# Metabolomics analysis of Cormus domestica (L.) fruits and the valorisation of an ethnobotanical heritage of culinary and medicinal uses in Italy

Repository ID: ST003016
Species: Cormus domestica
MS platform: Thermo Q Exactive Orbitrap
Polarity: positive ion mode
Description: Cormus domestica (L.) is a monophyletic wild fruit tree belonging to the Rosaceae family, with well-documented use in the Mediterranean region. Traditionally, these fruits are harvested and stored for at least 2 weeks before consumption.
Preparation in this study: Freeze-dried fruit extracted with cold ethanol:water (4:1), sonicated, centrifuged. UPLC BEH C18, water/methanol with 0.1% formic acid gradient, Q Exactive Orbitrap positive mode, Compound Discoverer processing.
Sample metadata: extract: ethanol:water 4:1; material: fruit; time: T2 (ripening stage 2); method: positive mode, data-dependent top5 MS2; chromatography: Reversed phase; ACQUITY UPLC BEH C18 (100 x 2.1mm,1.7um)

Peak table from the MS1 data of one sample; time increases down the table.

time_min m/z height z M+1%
10.80 325.2111 2.7e6 - -
10.80 466.5342 2.1e6 - -
10.80 384.3105 1.3e6 - -
10.80 265.1796 1.1e6 - -
10.80 135.0803 9.0e5 - -
10.81 483.3804 3.4e6 - -
10.81 400.3049 7.0e5 - -
10.82 308.2945 5.4e6 - -
10.82 325.2711 2.8e6 - -
10.82 357.2996 9.3e5 - -
10.84 509.3598 3.1e6 1 33
10.84 377.3023 1.0e6 - -
10.84 192.0864 6.6e5 - -
10.85 145.0494 3.7e6 - -
10.85 162.9916 9.4e5 - -
10.86 104.1068 2.0e6 - -
10.86 475.4118 1.1e6 - -
10.88 406.3287 2.0e6 - -
10.89 296.2947 6.4e6 1 19
10.89 304.2997 2.6e6 - -
10.89 323.2555 2.1e6 - -
10.89 305.2449 1.3e6 - -
10.89 377.2116 1.0e6 - -
10.89 493.3131 8.0e5 - -
10.90 339.2868 7.1e5 - -
10.93 417.3698 1.7e6 - -
10.94 349.2711 1.9e6 - -
10.94 203.0623 7.5e5 - -
10.96 203.0487 2.3e6 - -
10.96 429.2761 1.4e6 - -
10.96 408.3470 1.3e6 - -
10.97 508.5813 1.9e6 - -
10.97 447.3806 9.2e5 - -
10.97 491.4069 7.0e5 - -
11.00 337.2711 1.1e6 - -
11.00 203.0427 8.6e5 - -
11.00 149.0061 6.5e5 - -
11.01 353.2361 1.8e6 - -
11.01 367.2155 1.4e6 - -
11.02 593.3296 1.4e6 - -
11.04 332.2921 7.5e6 1 25
11.04 464.3731 7.1e6 1 35
11.04 181.0493 6.6e6 - -
11.04 279.1590 5.1e6 1 18
11.04 475.2362 4.3e6 1 29
11.04 499.2027 1.9e6 - -
11.04 422.3262 1.8e6 - -
11.04 363.2868 1.1e6 - -
11.04 113.1323 1.1e6 - -
11.04 71.0846 7.2e5 - -
11.05 409.2711 7.0e6 1 26
11.05 455.2676 6.7e6 - -
11.05 430.3887 4.2e6 - -
11.05 259.1902 3.7e6 - -
11.05 402.3580 2.2e6 - -
11.05 143.0701 2.1e6 - -
11.05 273.2058 9.8e5 - -
11.05 101.0596 9.4e5 - -
11.07 536.6126 2.0e6 - -
11.07 548.6125 7.7e5 - -
11.09 605.4386 4.7e6 - -
11.10 449.2892 7.3e6 1 31
11.10 487.2451 1.3e6 - -
11.10 162.9915 8.4e5 - -
11.11 338.2840 1.3e6 - -
11.13 145.0494 3.2e6 - -
11.19 324.3259 3.7e6 - -
11.19 346.3078 3.3e6 - -
11.19 203.0439 9.2e5 - -
11.25 312.3259 1.9e6 - -
11.25 334.3078 1.8e6 - -
11.26 203.0425 8.3e5 - -
11.26 831.5740 6.6e5 1 64
11.27 149.0230 2.6e6 - -
11.27 457.2710 2.1e6 1 22
11.27 478.3887 1.9e6 1 40
11.27 464.3730 1.8e6 1 29
11.29 509.2850 8.0e5 - -
11.29 203.0628 6.8e5 - -
11.30 579.4226 2.2e6 - -
11.31 141.9583 1.1e6 - -
11.31 433.3304 7.4e5 - -
11.34 455.3128 3.9e6 1 26
11.37 149.0060 7.3e5 - -
11.42 162.9915 1.0e6 - -
11.46 149.0230 1.7e6 - -
11.47 203.0625 7.6e5 - -
11.49 427.3779 5.7e6 - -
11.49 465.3337 2.3e6 - -
11.49 225.0342 2.1e6 - -
11.49 444.4044 1.6e6 - -
11.49 271.0398 7.1e5 - -
11.50 352.3572 2.0e6 - -
11.50 374.3391 1.8e6 - -
11.51 162.9914 8.4e5 - -
11.53 469.3284 4.1e6 1 32
11.53 447.3442 3.4e6 1 30
11.55 427.3779 4.0e6 - -
11.55 394.3463 3.1e6 - -
11.57 203.0487 2.2e6 - -
11.58 441.3335 2.1e6 - -
11.60 149.0230 1.6e6 - -
11.60 149.0070 7.9e5 - -
11.62 141.9584 1.2e6 - -
11.62 186.0452 1.1e6 - -
11.67 162.9915 1.1e6 - -
11.70 917.7201 9.8e5 1 64
11.71 469.3284 1.5e6 - -
11.71 141.9583 8.9e5 - -
11.72 610.1838 5.3e6 - -
11.75 203.0448 1.0e6 - -
11.76 149.0065 9.1e5 - -
11.76 659.5212 7.0e5 - -
11.76 691.5478 6.6e5 - -
11.79 149.0061 7.2e5 - -
11.80 203.0487 2.3e6 - -
11.82 141.9583 8.6e5 - -
11.83 861.6570 7.3e6 1 59
11.83 172.9877 8.0e5 - -
11.84 657.5056 1.2e6 1 47
11.88 135.0025 9.5e5 - -
11.90 145.0493 1.8e6 - -
11.92 149.0230 1.7e6 - -
11.94 917.6985 3.8e6 - -
11.94 229.1407 8.0e5 - -
11.95 141.9584 8.0e5 - -
11.99 896.7692 2.3e6 1 61
11.99 149.0230 1.5e6 - -
12.00 637.3682 7.3e6 1 36
12.00 592.4567 6.4e6 1 36
12.00 585.3548 4.0e6 1 41
12.00 620.4879 3.1e6 1 41
12.00 305.1384 2.0e6 - -
12.00 879.7431 1.2e6 1 50
12.00 959.6567 1.0e6 - -
12.00 459.3484 7.5e5 - -
12.00 939.6887 7.1e5 - -
12.03 685.4351 7.0e6 1 51
12.03 663.4529 4.4e6 - -
12.03 722.5267 3.8e6 - -
12.03 492.4406 2.7e6 - -
12.03 513.3701 2.3e6 - -
12.04 141.9584 8.0e5 - -
12.04 116.9901 6.8e5 - -
12.05 918.7019 2.4e6 1 42
12.05 149.0182 8.3e5 - -
12.05 885.6729 7.0e5 1 56
12.05 203.0627 6.9e5 - -
12.08 172.9877 7.6e5 - -
12.12 305.1571 8.6e5 - -
12.12 659.5214 7.6e5 - -
12.12 116.9814 7.5e5 - -
12.13 634.8756 1.0e6 - -
12.15 141.9583 8.5e5 - -
12.19 149.0230 1.7e6 - -
12.19 149.0182 7.3e5 - -
12.19 116.9901 6.8e5 - -
12.21 203.0448 8.2e5 - -
12.23 86.0963 9.0e5 - -
12.25 187.0575 1.2e6 - -
12.25 203.0617 7.4e5 - -
12.28 498.9008 2.1e6 - -
12.28 341.1569 8.8e5 - -
12.30 217.0680 1.2e6 - -
12.30 149.0183 8.5e5 - -
12.32 206.0714 1.7e6 - -
12.32 231.0837 8.2e5 - -
12.33 272.9442 1.2e6 - -
12.33 141.9583 8.0e5 - -
12.34 261.1307 1.4e6 - -
12.34 353.1452 8.3e5 - -
12.36 172.9876 7.6e5 - -
12.37 217.1043 2.1e6 - -
12.37 304.2997 1.1e6 - -
12.37 231.0473 8.2e5 - -
12.38 149.0061 1.0e6 - -
12.38 203.0423 8.6e5 - -
12.38 116.9813 7.7e5 - -
12.41 239.1251 1.6e6 - -
12.41 241.1407 1.2e6 - -
12.44 387.0566 9.6e5 - -
12.48 702.8630 8.0e5 - -
12.48 149.0183 7.9e5 - -
12.48 128.1432 7.0e5 - -
12.49 430.9134 3.4e6 - -
12.49 173.0782 2.5e6 - -
12.49 145.0494 1.8e6 - -
12.49 149.0230 1.6e6 - -
12.49 197.0782 1.2e6 - -
12.49 450.8596 7.8e5 - -
12.50 201.0367 1.9e6 - -
12.50 225.1094 1.8e6 - -
12.50 245.1146 7.9e5 - -
12.50 281.1721 6.7e5 - -
12.53 362.9260 4.1e6 1 9
12.53 255.1563 1.7e6 - -
12.53 131.1622 1.3e6 - -
12.53 227.9545 1.1e6 - -
12.53 327.1776 9.8e5 - -
12.54 566.8883 1.7e6 - -
12.57 302.1442 2.3e6 - -
12.58 204.9568 1.5e6 - -
12.58 103.1309 1.4e6 - -
12.59 356.9091 3.0e6 - -
12.59 120.1017 9.3e5 - -
12.61 213.1458 1.9e6 - -
12.61 149.0064 9.5e5 - -
12.61 116.9813 7.9e5 - -
12.61 203.0430 7.7e5 - -
12.61 516.8502 6.6e5 - -
12.62 492.8838 1.6e6 - -
12.62 249.1571 7.1e5 - -
12.63 548.5033 5.9e6 1 34
12.63 576.5346 3.2e6 1 37
12.63 560.5035 1.8e6 - -
12.63 242.2839 1.7e6 - -
12.63 475.4141 1.6e6 - -
12.63 297.1960 1.3e6 - -
12.63 107.0490 1.0e6 - -
12.63 817.6104 7.6e5 1 49
12.65 168.9956 1.7e6 - -
12.65 301.0751 9.1e5 - -
12.65 641.5110 8.2e5 - -
12.65 203.0616 7.4e5 - -
12.65 696.8461 6.9e5 - -
12.66 380.8755 1.4e6 - -
12.66 75.0997 1.3e6 - -
12.66 162.9915 1.2e6 - -
12.66 80.9477 7.7e5 - -
12.66 197.1145 7.5e5 - -
12.66 209.0782 6.9e5 - -
12.67 183.0626 8.5e5 - -
12.69 181.0832 1.0e6 - -
12.69 881.7563 7.5e5 1 53
12.71 116.1432 3.9e6 - -
12.71 628.8585 1.1e6 - -
12.71 136.0732 6.8e5 - -
12.72 157.0468 8.1e5 - -
12.74 203.0422 8.1e5 - -
12.75 211.0938 1.1e6 - -
12.75 551.4430 9.5e5 - -
12.76 129.0520 5.8e6 - -
12.76 294.9387 4.4e6 - -
12.76 171.0989 3.8e6 1 9
12.76 149.0230 1.8e6 - -
12.76 236.0713 1.7e6 - -
12.76 239.1614 1.6e6 - -
12.76 448.8629 1.4e6 - -
12.76 382.8723 8.3e5 - -
12.76 215.1251 7.6e5 - -
12.76 242.9253 6.6e5 - -
12.78 216.9224 1.0e6 - -
12.79 236.9067 7.0e5 - -
12.79 169.0467 6.8e5 - -
12.80 129.0300 2.3e6 - -
12.80 162.9914 1.1e6 - -
12.82 185.1146 5.3e6 - -
12.82 281.0482 3.4e6 - -
12.82 560.8713 1.3e6 - -
12.83 237.1458 9.5e5 - -
12.83 203.0421 8.0e5 - -
12.83 116.9815 7.4e5 - -
12.83 155.1039 6.9e5 - -
12.83 127.1228 6.8e5 - -
12.83 180.1355 6.6e5 - -
12.86 424.8964 2.5e6 - -
12.86 919.7347 8.2e5 1 64
12.86 169.0831 6.8e5 - -
12.88 173.0418 1.9e6 - -
12.88 203.0429 7.5e5 - -
12.88 304.8943 7.4e5 - -
12.89 237.1094 1.2e6 - -
12.91 157.0833 4.8e6 - -
12.91 141.0884 1.1e6 - -
12.91 139.0728 9.6e5 - -
12.95 200.1336 1.2e6 - -
12.96 201.1095 2.8e6 - -
12.96 149.0062 9.7e5 - -
12.97 245.0782 6.7e5 - -
12.99 312.8883 3.7e6 - -
12.99 314.8851 2.3e6 - -
12.99 166.0612 2.3e6 - -
12.99 837.6574 1.8e6 1 71
12.99 253.1407 1.6e6 - -
12.99 863.6727 1.6e6 1 58
12.99 145.9541 1.4e6 - -
12.99 248.8965 1.3e6 - -
12.99 617.5110 1.2e6 - -
12.99 486.8667 1.0e6 - -
12.99 442.8459 7.5e5 - -
13.00 152.9469 6.2e6 - -
13.00 119.0188 4.2e6 1 13
13.00 119.0552 3.3e6 - -
13.00 137.0657 3.2e6 1 17
13.00 151.0813 1.6e6 - -
13.00 418.8795 1.1e6 - -
13.00 174.0609 9.8e5 - -
13.00 108.0806 8.7e5 - -
13.01 105.0396 5.6e6 1 13
13.01 184.9732 4.6e6 - -
13.01 244.9009 3.1e6 - -
13.01 282.9048 2.5e6 - -
13.01 350.8921 1.7e6 - -
13.01 116.9809 1.5e6 - -
13.01 249.0453 1.5e6 - -
13.01 116.9895 1.2e6 - -
13.01 135.9997 7.2e5 - -
13.01 279.0932 7.2e5 - -
13.01 170.9574 6.8e5 - -
13.02 142.0348 7.0e6 1 11
13.02 151.0449 5.6e6 1 14
13.02 116.1069 3.0e6 - -
13.02 214.9172 1.8e6 - -
13.02 190.0385 1.2e6 - -
13.02 110.0085 1.1e6 - -
13.02 193.0555 8.0e5 - -
13.02 130.1225 7.4e5 - -
13.04 130.9874 6.0e6 - -
13.04 246.9436 4.7e6 - -
13.04 643.5268 4.0e6 1 47
13.04 161.0293 3.8e6 - -
13.04 306.8713 2.9e6 - -
13.04 278.9700 2.1e6 - -
13.04 308.8684 1.6e6 - -
13.04 117.9820 1.4e6 - -
13.04 374.8587 1.3e6 - -
13.04 203.0607 9.6e5 - -
13.04 116.9914 8.4e5 - -
13.04 124.9757 8.4e5 - -
13.04 376.8554 8.1e5 - -
13.04 131.9952 6.9e5 - -
13.04 230.9660 6.6e5 - -
13.05 116.9815 2.4e6 - -
13.05 143.9966 1.9e6 - -
13.05 246.8977 1.9e6 - -
13.05 172.9696 1.2e6 - -
13.05 310.8671 1.1e6 - -
13.05 659.5007 9.0e5 - -
13.05 157.0018 8.3e5 - -
13.05 155.0008 7.5e5 - -
13.06 70.9803 7.1e6 - -
13.06 121.0171 6.8e6 - -
13.06 131.9750 3.4e6 - -
13.06 199.0109 2.6e6 - -
13.06 123.9825 2.2e6 - -
13.06 267.0386 2.2e6 - -
13.06 297.0492 2.0e6 - -
13.06 172.9862 1.9e6 - -
13.06 247.0121 1.6e6 - -
13.06 178.9104 1.4e6 - -
13.06 279.9106 1.1e6 - -
13.06 209.0331 9.5e5 - -
13.06 201.0061 9.0e5 - -
13.06 140.9614 8.9e5 - -
13.06 195.0175 8.6e5 - -
13.06 210.9364 8.4e5 - -
13.06 464.7904 8.2e5 - -
13.06 199.0937 7.2e5 - -
13.06 150.0084 6.7e5 - -
13.06 206.9875 6.6e5 - -
13.07 304.9333 5.9e6 1 17
13.07 88.9908 5.3e6 - -
13.07 131.9612 4.3e6 - -
13.07 205.9875 4.2e6 - -
13.07 162.9914 2.9e6 - -
13.07 176.9135 2.0e6 - -
13.07 118.9636 1.8e6 - -
13.07 163.0274 1.6e6 - -
13.07 316.8839 1.6e6 - -
13.07 208.9396 1.5e6 - -
13.07 131.0014 1.3e6 - -
13.07 170.9778 1.1e6 - -
13.07 159.9901 1.0e6 - -
13.07 138.9892 9.5e5 - -
13.07 141.1384 9.4e5 - -
13.07 462.7923 9.3e5 - -
13.07 907.7715 9.2e5 - -
13.07 258.8915 8.1e5 - -
13.07 188.9910 7.6e5 - -
13.07 217.0745 7.6e5 - -
13.07 254.9326 7.5e5 - -
13.07 84.0807 7.1e5 - -
13.07 338.2318 6.7e5 - -
13.07 281.9074 6.4e5 - -
13.09 274.9059 7.4e6 - -
13.09 130.9875 7.2e6 - -
13.09 102.9701 5.9e6 - -
13.09 143.9588 5.7e6 - -
13.09 121.9871 5.4e6 - -
13.09 160.9597 5.1e6 1 14
13.09 238.8837 4.8e6 - -
13.09 134.9584 4.5e6 - -
13.09 296.8736 3.7e6 - -
13.09 294.8767 2.9e6 - -
13.09 184.9853 2.7e6 - -
13.09 132.9827 2.7e6 - -
13.09 240.8806 2.3e6 - -
13.09 242.8797 1.8e6 - -
13.09 136.9539 1.8e6 - -
13.09 191.0225 1.7e6 - -
